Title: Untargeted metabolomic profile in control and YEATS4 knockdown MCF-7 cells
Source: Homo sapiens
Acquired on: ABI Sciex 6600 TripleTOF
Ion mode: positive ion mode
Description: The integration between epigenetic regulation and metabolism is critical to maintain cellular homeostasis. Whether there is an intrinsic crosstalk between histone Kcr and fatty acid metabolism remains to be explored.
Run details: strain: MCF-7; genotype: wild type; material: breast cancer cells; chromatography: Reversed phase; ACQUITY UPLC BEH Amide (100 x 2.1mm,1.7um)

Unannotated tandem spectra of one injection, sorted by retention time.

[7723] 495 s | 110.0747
{"mz": [110.075,93.047,83.063,82.058,81.047,80.050,69.034,66.035,56.050,43.043],
 "y": [324,648,1000,487,324,162,162,487,648,162]}

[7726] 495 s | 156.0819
{"mz": [110.075,95.062,93.046,84.084,83.062,82.054,81.045,68.051,66.036,56.050],
 "y": [1000,111,412,30,689,224,113,49,31,115]}

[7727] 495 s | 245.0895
{"mz": [185.065,139.064,110.076,102.973,95.063,93.043,83.064,82.058,81.045,70.066],
 "y": [175,131,1000,131,175,219,589,131,131,219]}

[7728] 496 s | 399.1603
{"mz": [298.107,264.105,250.103,163.045,145.040,136.064,102.056,97.031,74.062,56.050],
 "y": [87,21,1000,24,35,576,227,337,34,47]}

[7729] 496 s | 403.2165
{"mz": [359.224,357.234,332.135,288.155,286.148,258.191,250.101,228.180,136.066,102.059],
 "y": [265,199,401,199,199,1000,722,199,331,199]}

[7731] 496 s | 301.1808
{"mz": [257.189,218.937,184.080,156.152,146.032,104.112,86.099,85.080,72.082,70.067],
 "y": [81,134,131,362,332,64,97,1000,450,161]}

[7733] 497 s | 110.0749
{"mz": [93.050,83.062,82.059,81.047,66.036,64.936,57.989,56.049,55.043,42.037],
 "y": [250,1000,250,500,500,125,125,711,250,125]}

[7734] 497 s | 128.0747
{"mz": [93.050,83.060,82.066,56.052,55.056,54.035,53.041,43.018,42.034,40.976],
 "y": [37,74,928,37,1000,74,74,37,74,37]}

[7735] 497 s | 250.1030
{"mz": [186.024,145.058,140.025,137.857,136.067,112.024,97.034,84.084,82.069,72.084],
 "y": [500,250,250,250,1000,500,750,250,500,250]}

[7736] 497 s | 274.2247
{"mz": [274.224,257.198,220.925,200.136,197.138,144.110,112.114,84.082,60.063,41.025],
 "y": [1000,1000,1000,1000,1000,1000,1000,1000,500,500]}

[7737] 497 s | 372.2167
{"mz": [355.123,184.079,163.047,136.064,123.056,98.992,97.026,80.027,71.090,46.065],
 "y": [219,1000,219,329,329,219,110,110,110,110]}

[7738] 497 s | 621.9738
{"mz": [226.119,129.106,106.056,102.056,101.075,87.059,86.098,84.083,70.069,60.046],
 "y": [444,958,739,591,296,296,444,1000,444,591]}

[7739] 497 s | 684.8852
{"mz": [661.366,656.381,655.981,655.776,655.571,639.159,635.749,430.109,356.082,70.068],
 "y": [1000,800,600,800,600,600,600,600,600,800]}

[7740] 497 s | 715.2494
{"mz": [657.963,656.169,655.981,655.776,655.571,638.757,519.009,147.119,130.052,70.064],
 "y": [667,1000,1000,1000,667,667,667,667,667,667]}

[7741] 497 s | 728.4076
{"mz": [715.525,715.397,607.644,384.196,204.092,181.225,172.145,167.115,164.951,106.056],
 "y": [667,1000,667,667,667,333,333,333,667,1000]}

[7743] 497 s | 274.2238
{"mz": [200.144,163.083,144.110,129.151,125.085,114.098,112.975,112.120,84.084,78.007],
 "y": [1000,500,500,500,500,1000,500,1000,1000,500]}

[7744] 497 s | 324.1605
{"mz": [265.145,149.027,121.001,115.076,112.055,89.066,85.047,78.986,57.070,46.068],
 "y": [269,269,135,135,1000,135,135,135,269,747]}

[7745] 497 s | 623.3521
{"mz": [187.051,185.088,129.108,106.054,103.011,102.062,84.075,70.066,60.048,46.072],
 "y": [500,500,1000,1000,500,500,500,1000,1000,500]}

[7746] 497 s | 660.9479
{"mz": [659.373,658.871,275.729,275.186,227.054,219.861,147.083,102.063,86.098,70.067],
 "y": [1000,1000,333,333,333,333,333,333,333,333]}

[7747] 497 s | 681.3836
{"mz": [416.766,411.150,391.100,267.266,226.123,185.137,169.098,129.097,90.062,86.104],
 "y": [500,500,500,500,500,500,500,1000,500,500]}

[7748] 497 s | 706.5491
{"mz": [656.172,155.121,145.864,129.111,119.101,114.057,86.096,84.052,72.083,70.063],
 "y": [1000,500,500,1000,500,500,500,1000,500,500]}

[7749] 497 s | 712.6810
{"mz": [706.389,247.142,195.093,177.146,147.122,142.966,106.049,101.078,92.066,84.082],
 "y": [1000,1000,500,500,500,500,1000,500,1000,500]}

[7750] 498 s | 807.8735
{"mz": [350.303,324.701,303.082,266.136,258.923,235.097,167.001,142.942,103.959,86.094],
 "y": [1000,1000,1000,1000,1000,1000,1000,1000,1000,1000]}

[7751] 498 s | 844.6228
{"mz": [828.304,828.126,706.684,410.948,199.189,184.068,165.040,74.098,73.917,72.084],
 "y": [1000,750,500,500,250,250,250,250,250,250]}

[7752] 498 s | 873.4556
{"mz": [869.870,848.671,828.635,828.457,828.288,828.126,706.538,184.083,86.095,72.080],
 "y": [500,500,750,750,750,1000,750,250,250,250]}

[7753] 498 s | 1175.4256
{"mz": [1175.426,873.476,873.289,844.798,828.126,706.706,680.187,472.025,309.224,68.100],
 "y": [1000,17,17,17,17,17,17,17,17,17]}

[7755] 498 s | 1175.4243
{"mz": [1175.423,1171.740,241.728],
 "y": [1000,8,6]}

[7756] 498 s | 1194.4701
{"mz": [1194.460,1176.450,1175.433,1032.414,1014.400,708.290,546.225,384.168,325.118,222.109],
 "y": [1000,545,316,521,229,287,381,389,287,283]}

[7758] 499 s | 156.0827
{"mz": [110.077,95.063,93.047,83.064,82.054,81.048,68.050,66.035,56.051],
 "y": [1000,125,437,766,249,112,38,48,125]}

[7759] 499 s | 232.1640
{"mz": [110.076,95.067,93.046,85.029,83.064,82.057,81.046,70.067,66.034,56.049],
 "y": [1000,67,324,168,414,168,202,67,101,67]}

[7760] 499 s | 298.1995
{"mz": [239.120,194.102,193.117,184.081,178.103,136.935,136.069,98.976,70.069,61.009],
 "y": [817,313,922,313,313,627,1000,313,313,313]}

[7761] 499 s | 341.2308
{"mz": [341.232,263.953,262.959,244.181,127.048,112.052,86.103,70.064,69.034,61.011],
 "y": [1000,1000,667,1000,667,667,667,1000,667,333]}

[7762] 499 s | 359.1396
{"mz": [237.891,185.081,184.079,116.053,98.982,87.102,86.101,80.978,70.068,66.031],
 "y": [156,390,1000,78,78,78,156,78,78,78]}

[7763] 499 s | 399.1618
{"mz": [298.118,250.102,163.045,145.036,136.065,102.057,97.031,74.062,56.051],
 "y": [73,1000,36,34,573,272,322,69,45]}

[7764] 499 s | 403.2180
{"mz": [403.220,332.140,258.192,250.100,187.116,156.151,136.067,102.053,97.030,72.085],
 "y": [426,936,966,1000,426,284,567,426,709,284]}

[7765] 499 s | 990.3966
{"mz": [649.245,632.357,487.200,412.864,332.106,325.131,258.192,163.074,150.189,100.013],
 "y": [600,200,1000,200,200,600,200,200,200,200]}

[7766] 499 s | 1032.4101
{"mz": [1014.404,870.345,761.888,487.197,384.174,325.128,222.111,204.104,176.815,163.066],
 "y": [667,667,667,667,667,1000,667,667,333,333]}

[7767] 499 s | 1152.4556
{"mz": [1135.417,811.317,649.256,487.178,325.128,257.725,244.179,131.823,95.891,51.949],
 "y": [667,667,1000,667,667,333,333,667,333,333]}

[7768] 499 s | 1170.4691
{"mz": [1170.471,1153.416,1135.426,973.375,829.314,811.309,667.266,649.245,487.181,325.131],
 "y": [185,266,391,856,248,1000,147,661,780,519]}

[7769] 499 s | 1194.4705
{"mz": [1176.464,1135.403,1032.401,973.388,870.354,811.305,649.241,546.225,487.178,325.131],
 "y": [604,453,755,604,453,1000,604,604,755,604]}

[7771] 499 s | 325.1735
{"mz": [163.118,145.104,130.053,128.070,113.039,100.081,97.032,87.888,84.082,46.065],
 "y": [316,316,211,1000,316,211,932,211,211,316]}

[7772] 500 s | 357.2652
{"mz": [357.265,229.170,198.852,184.077,170.082,145.100,142.094,129.103,110.974,84.083],
 "y": [1000,400,400,400,400,400,400,400,400,600]}

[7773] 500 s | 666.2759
{"mz": [544.098,526.079,525.084,430.059,429.062,428.053,325.116,163.065,145.055,136.067],
 "y": [800,800,800,600,600,600,800,1000,400,600]}

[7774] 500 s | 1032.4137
{"mz": [1032.419,1014.382,870.353,487.191,384.171,366.149,325.121,222.107,204.092,163.066],
 "y": [1000,472,472,315,629,472,315,629,315,472]}

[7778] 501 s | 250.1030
{"mz": [186.027,136.069,101.061,100.046,97.031,87.034,84.084,76.023,70.064,67.059],
 "y": [149,493,113,113,479,113,1000,149,149,113]}

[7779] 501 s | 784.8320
{"mz": [528.200,517.119,512.225,366.144,349.714,310.689,204.098,168.068,86.098,70.067],
 "y": [396,396,396,604,396,396,396,396,396,1000]}

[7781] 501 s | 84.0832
{"mz": [84.084,69.062,68.052,67.061,65.041,56.051,55.053,43.020,42.033,41.040],
 "y": [360,39,77,39,39,1000,77,59,321,427]}

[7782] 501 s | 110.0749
{"mz": [110.072,93.046,83.062,82.053,81.048,69.047,66.035,56.050,54.034,42.037],
 "y": [83,413,657,229,193,36,269,1000,152,24]}

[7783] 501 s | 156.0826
{"mz": [110.075,95.062,93.047,83.063,82.054,81.046,68.051,66.035,56.050],
 "y": [1000,91,352,634,168,74,48,24,94]}

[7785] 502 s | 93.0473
{"mz": [66.037,62.928,61.977,52.922,50.970,50.054,47.006,46.052,45.048,42.049],
 "y": [1000,286,286,286,286,286,286,286,286,286]}

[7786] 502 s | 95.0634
{"mz": [95.063,87.089,81.999,76.009,75.877,68.002,67.049,48.942,44.071,41.039],
 "y": [1000,428,500,428,428,428,500,428,428,500]}

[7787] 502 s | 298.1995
{"mz": [262.929,239.118,193.117,178.105,166.101,165.092,136.937,136.065,119.090,46.072],
 "y": [500,1000,500,750,500,500,750,750,250,250]}

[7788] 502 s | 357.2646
{"mz": [357.260,239.120,229.162,172.925,142.088,130.095,124.061,84.049,72.081,70.065],
 "y": [1000,750,500,250,250,500,250,500,500,250]}

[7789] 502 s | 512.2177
{"mz": [206.062,204.090,186.085,175.096,168.077,154.028,147.117,138.058,128.016,90.959],
 "y": [333,333,1000,333,667,333,667,667,333,333]}

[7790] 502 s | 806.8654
{"mz": [709.016,686.071,466.253,417.862,320.749,318.190,262.278,70.064,69.061,56.030],
 "y": [1000,1000,500,500,500,500,500,1000,500,500]}

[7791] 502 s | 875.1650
{"mz": [875.174,332.045,270.697,244.232,223.819,169.103,166.799,133.116,131.856,81.937],
 "y": [1000,200,200,200,200,200,200,200,200,200]}

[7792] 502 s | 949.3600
{"mz": [875.474,875.158,549.231,532.258,518.116,512.651,504.420,395.084,228.171,188.962],
 "y": [1000,1000,500,500,500,500,500,500,500,500]}

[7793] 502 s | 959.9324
{"mz": [915.963,862.197,845.635,844.973,795.242,756.576,658.275,559.273,420.192,184.075],
 "y": [1000,1000,1000,1000,1000,1000,1000,1000,1000,1000]}

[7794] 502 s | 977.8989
{"mz": [834.157,774.204,761.295,760.784,626.378,526.347,401.155,342.851,332.832,204.092],
 "y": [1000,1000,1000,1000,1000,1000,1000,1000,1000,1000]}

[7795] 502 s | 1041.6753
{"mz": [1041.684,909.408,799.866,745.768,738.952,635.227,455.302,210.127,208.862,147.120],
 "y": [1000,500,500,500,500,500,500,500,500,500]}
